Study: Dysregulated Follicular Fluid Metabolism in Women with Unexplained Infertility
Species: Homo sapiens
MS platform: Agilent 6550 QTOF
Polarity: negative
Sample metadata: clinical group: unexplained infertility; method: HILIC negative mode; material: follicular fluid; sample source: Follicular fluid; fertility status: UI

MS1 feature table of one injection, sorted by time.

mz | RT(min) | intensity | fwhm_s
167.8367 | 8.47 | 3.3e2 | 16
226.9791 | 8.48 | 8.2e2 | 23
164.9261 | 8.48 | 5.2e2 | 37
171.0199 | 8.53 | 5.9e2 | 97
101.0598 | 8.53 | 5.9e2 | 56
132.9961 | 8.53 | 5.7e2 | 18
460.9183 | 8.53 | 4.4e2 | 36
250.9649 | 8.56 | 4.2e2 | 19
351.8438 | 8.60 | 5.9e2 | 78
371.9065 | 8.60 | 3.5e2 | 44
380.9139 | 8.60 | 3.1e2 | 17
530.9645 | 8.62 | 6.7e2 | 37
216.9911 | 8.62 | 6.2e2 | 30
247.0003 | 8.62 | 6.1e2 | 11
291.0088 | 8.62 | 5.1e2 | 18
264.9355 | 8.62 | 4.0e2 | 17
802.9133 | 8.62 | 3.6e2 | 30
210.9760 | 8.62 | 3.6e2 | 21
644.9436 | 8.62 | 3.0e2 | 20
228.9910 | 8.66 | 6.3e2 | 56
401.0067 | 8.66 | 5.2e2 | 18
221.1540 | 8.66 | 3.8e2 | 26
284.9299 | 8.67 | 8.3e2 | 70
163.0035 | 8.67 | 7.3e2 | 51
660.9207 | 8.67 | 6.5e2 | 34
244.9851 | 8.67 | 5.1e2 | 24
300.9951 | 8.67 | 4.5e2 | 19
326.9928 | 8.67 | 4.3e2 | 34
116.9284 | 8.67 | 4.0e2 | 20
169.0132 | 8.72 | 9.4e2 | 12
515.8968 | 8.72 | 7.2e2 | 56
514.9863 | 8.72 | 6.4e2 | 42
186.8743 | 8.72 | 5.3e2 | 14
796.8961 | 8.72 | 4.8e2 | 57
280.9835 | 8.72 | 4.7e2 | 37
634.8892 | 8.72 | 4.6e2 | 67
224.9996 | 8.72 | 4.6e2 | 11
265.0302 | 8.75 | 7.1e2 | 72
220.9828 | 8.75 | 4.3e2 | 19
379.0075 | 8.77 | 8.4e2 | 70
